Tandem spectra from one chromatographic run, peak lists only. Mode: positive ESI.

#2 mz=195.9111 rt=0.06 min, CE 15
strong (>30%): 147.063 156.970 162.199 166.832 180.946
medium (5-30%): 118.920 125.070 134.945 140.959 145.932 149.097 158.960 162.092 174.050 186.958

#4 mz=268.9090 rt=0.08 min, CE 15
strong (>30%): 130.052 133.912 142.889 148.919 150.913 157.050 169.913 182.942 184.943 186.926 190.017 192.872 207.909 228.795
medium (5-30%): 132.902 138.915 149.906 162.970 186.056 198.928

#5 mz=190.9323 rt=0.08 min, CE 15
strong (>30%): 107.048 117.056 135.043 147.055 156.043 158.956 165.068

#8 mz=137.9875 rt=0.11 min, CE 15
strong (>30%): 106.605 114.301 114.676 121.892 123.003

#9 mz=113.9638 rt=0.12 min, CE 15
strong (>30%): 109.121

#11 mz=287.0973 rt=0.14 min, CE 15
strong (>30%): 209.872 209.876 227.883
medium (5-30%): 111.889 134.903 140.918 160.920 166.929 167.916 181.967 182.190 189.871 192.870 201.926 209.966 210.875 210.883 211.873 227.877 227.890 229.869 245.893 249.227

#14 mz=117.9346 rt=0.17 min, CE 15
strong (>30%): 101.204 102.398 106.319 108.478 112.011

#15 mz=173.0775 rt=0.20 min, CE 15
strong (>30%): 129.072 138.951 143.082 147.801 170.445

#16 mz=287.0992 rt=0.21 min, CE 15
strong (>30%): 209.872 209.877 210.870 210.876 227.882
medium (5-30%): 113.906 113.913 134.894 148.923 150.916 157.897 167.026 189.871 192.870 193.873 202.897 210.882 212.871 216.939 245.894 250.899 287.102

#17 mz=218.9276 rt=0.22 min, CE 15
strong (>30%): 128.909 134.897 136.932 156.890 202.093 203.141

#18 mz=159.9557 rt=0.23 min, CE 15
strong (>30%): 118.042 118.061 126.051 142.029

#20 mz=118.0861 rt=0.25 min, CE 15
strong (>30%): 100.775 108.668 108.844

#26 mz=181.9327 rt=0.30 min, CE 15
strong (>30%): 108.055 113.119 121.832 122.021 132.903 153.838 157.901 174.226

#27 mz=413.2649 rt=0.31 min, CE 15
strong (>30%): 175.146 181.020 188.857 192.102 267.844 289.757 301.744 302.818 305.796 306.274 311.833 322.152 348.771 354.315 357.845 364.065 381.388 408.189 413.259
medium (5-30%): 178.073 245.843 260.794 269.209 299.811 315.813 321.782 335.211 342.323

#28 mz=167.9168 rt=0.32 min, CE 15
strong (>30%): 118.216 140.064 149.354 158.970

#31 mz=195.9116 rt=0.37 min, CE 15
strong (>30%): 111.977 116.931 116.953 118.920 123.042 124.964 132.903 136.082 136.934 138.960 140.084 149.159 151.952 152.080 158.037 167.905 170.098

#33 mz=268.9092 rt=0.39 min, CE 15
strong (>30%): 132.903 133.071 136.062 148.920 149.905 150.916 167.139 167.915 169.906 177.931 184.945 185.874 191.073 192.871 200.912 210.257 210.879 218.821 219.858 221.207 253.197

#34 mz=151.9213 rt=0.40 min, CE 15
strong (>30%): 109.016

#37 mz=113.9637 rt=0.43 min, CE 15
strong (>30%): 107.306 108.880 109.758 110.812

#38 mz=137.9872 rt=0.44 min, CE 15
strong (>30%): 113.896 125.046

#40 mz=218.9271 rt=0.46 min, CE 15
strong (>30%): 114.957 115.039 118.918 133.910 136.930 151.921

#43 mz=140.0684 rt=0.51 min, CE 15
strong (>30%): 102.054

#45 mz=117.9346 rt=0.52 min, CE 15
strong (>30%): 118.085

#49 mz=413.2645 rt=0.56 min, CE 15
strong (>30%): 115.133 120.832 133.036 198.944 213.884 216.859 226.862 227.032 231.847 242.238 245.855 247.263 253.735 256.744 267.846 272.817 276.712 287.026 304.311 328.221 338.870 351.350 413.262
medium (5-30%): 203.867 229.839 258.927 288.787 325.858

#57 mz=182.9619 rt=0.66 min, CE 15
strong (>30%): 138.961 148.311

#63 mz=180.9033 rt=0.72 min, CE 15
strong (>30%): 100.157 110.057 162.968 167.410

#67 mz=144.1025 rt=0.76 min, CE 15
strong (>30%): 144.102
weak (<5%): 102.055

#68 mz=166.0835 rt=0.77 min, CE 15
strong (>30%): 109.076 124.088 149.811 166.084
medium (5-30%): 122.070 126.102 148.039

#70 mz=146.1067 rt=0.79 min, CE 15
strong (>30%): 146.109
medium (5-30%): 100.046 103.057 130.165 142.824 144.104
weak (<5%): 103.061

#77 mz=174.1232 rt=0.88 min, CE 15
strong (>30%): 104.048 118.922 130.064 132.045 151.051 158.062 159.086
medium (5-30%): 103.135 118.061 158.078

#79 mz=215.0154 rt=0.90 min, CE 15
strong (>30%): 104.049 118.923 122.064 126.989 129.881 136.931 144.100 185.077 195.939 206.820
medium (5-30%): 109.848 113.086 114.003 115.059 118.011 118.961 130.096 132.078 137.072 141.066 150.011 158.081 167.023 183.902 184.112 190.121 210.850 210.982

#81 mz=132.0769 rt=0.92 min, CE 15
strong (>30%): 118.391

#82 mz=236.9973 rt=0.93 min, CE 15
strong (>30%): 109.074 110.035 110.120 118.920 121.053 124.051 124.087 124.907 128.111 128.986 132.013 134.059 136.931 148.078 155.079 164.056 165.065 180.083 193.134 209.112 214.980 224.073

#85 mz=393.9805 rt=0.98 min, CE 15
strong (>30%): 129.970 131.951 145.966 173.960 201.957
medium (5-30%): 101.977 107.062 111.960 113.937 114.948 116.034 116.928 116.974 136.075 145.074 150.103 155.951 157.969 158.938 180.065 202.957 202.963 203.113 249.883 270.837 296.078 308.854 388.145

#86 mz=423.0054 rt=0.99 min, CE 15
strong (>30%): 124.991
medium (5-30%): 100.990 106.980 122.974 125.992 125.998 127.006 140.015 150.055 150.970 163.965 168.977 168.983 171.048 186.990 191.004 197.041 230.980 291.986 303.054 328.952 376.343
weak (<5%): 130.987 136.932 139.006 164.917 187.979 350.005

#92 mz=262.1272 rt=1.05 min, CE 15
strong (>30%): 112.078 115.086 119.063 123.038 123.984 127.004 129.974 136.076 137.060 138.056 139.051 150.099 150.915 174.973 182.996 198.984 215.132 218.775 220.125 220.170 220.862 262.126
medium (5-30%): 114.067 137.077 153.867 175.013 202.957 218.065

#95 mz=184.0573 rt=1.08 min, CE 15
strong (>30%): 111.070 116.049 123.054 130.052 130.064 139.124 140.071 155.075
medium (5-30%): 121.052

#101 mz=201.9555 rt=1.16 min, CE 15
strong (>30%): 100.021 100.076 114.962 158.128 159.131 167.961 169.111
medium (5-30%): 102.941 110.974 131.070 136.057 139.092 141.057 143.060 144.101 148.068 158.133 171.111

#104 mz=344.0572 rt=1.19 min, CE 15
strong (>30%): 110.975 112.969 118.920 123.043 132.045 133.989 136.932 147.978 150.902 155.992 165.988 170.038 185.926 201.965 235.153 236.823 250.808 281.081 286.951 301.101 326.856 344.058
medium (5-30%): 108.956 108.999 113.972 140.951 167.995 261.120

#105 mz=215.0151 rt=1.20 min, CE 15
strong (>30%): 101.926 111.091 117.052 117.959 129.102 136.076 137.084 139.002 140.005 142.824 176.964
medium (5-30%): 111.967 112.076 118.920 119.049 124.992 130.049 130.084 136.932 140.106 157.061 157.816 158.079 160.808 167.048 168.924 175.108

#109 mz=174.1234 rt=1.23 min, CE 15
strong (>30%): 108.940 118.923 125.072 129.164 131.085 131.125 143.076 163.979 174.121 174.126
medium (5-30%): 113.052 113.966 128.061 132.929 134.058 134.963 136.930 137.997 147.055 158.098 168.835

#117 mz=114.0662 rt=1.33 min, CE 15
strong (>30%): 107.236

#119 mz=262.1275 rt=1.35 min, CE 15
strong (>30%): 114.066
medium (5-30%): 107.048 128.037 136.075 158.058 202.921 218.138
weak (<5%): 100.005 117.057 158.904 170.025 235.085

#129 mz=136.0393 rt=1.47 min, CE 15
strong (>30%): 114.024 119.036
medium (5-30%): 112.987 120.019

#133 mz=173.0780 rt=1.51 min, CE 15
strong (>30%): 104.052 112.954 115.962 119.929 123.960 128.062 130.067 131.007 132.045 134.058 135.991 140.032 149.988 157.047
medium (5-30%): 101.082 103.055 104.069 132.033 145.950

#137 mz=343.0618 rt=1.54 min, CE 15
strong (>30%): 110.069 117.960 124.007 124.075 128.870 136.980 139.052 140.036 143.060 146.066 148.114 149.908 150.918 151.989 155.059 160.988 166.955 167.082 181.013 189.042 209.947 229.010 231.006 240.029 251.076 266.918 285.900 343.066

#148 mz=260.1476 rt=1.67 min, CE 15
strong (>30%): 110.052 114.066 125.048 126.844 128.870 129.078 135.954 136.078 141.993 144.100 145.103 148.072 149.929 151.956 155.880 166.048 171.007 174.035 175.008 178.978 189.025 197.960 199.142 202.056 213.069 231.063 236.976 260.149

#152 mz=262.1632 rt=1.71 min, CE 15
strong (>30%): 144.102 262.164
medium (5-30%): 104.052 116.052 117.990 126.056 130.049 132.043 132.906 133.904 133.916 136.930 146.061 151.919 153.910 156.068 156.086 162.020 172.112 174.990 176.967 186.996 188.102 189.973 190.098 201.102 207.978 245.072

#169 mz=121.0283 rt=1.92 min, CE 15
strong (>30%): 121.029
medium (5-30%): 120.080

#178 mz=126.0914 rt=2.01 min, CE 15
strong (>30%): 126.090

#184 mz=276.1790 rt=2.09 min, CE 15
strong (>30%): 103.057 113.019 116.997 118.064 120.081 129.066 136.075 144.078 144.098 147.082 153.025 155.014 163.007 167.073 172.088 173.050 183.146 185.047 191.059 199.060 199.095 200.066 201.045 204.079 205.002 233.093 273.929 276.181

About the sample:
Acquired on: Waters SYNAPT G2-S
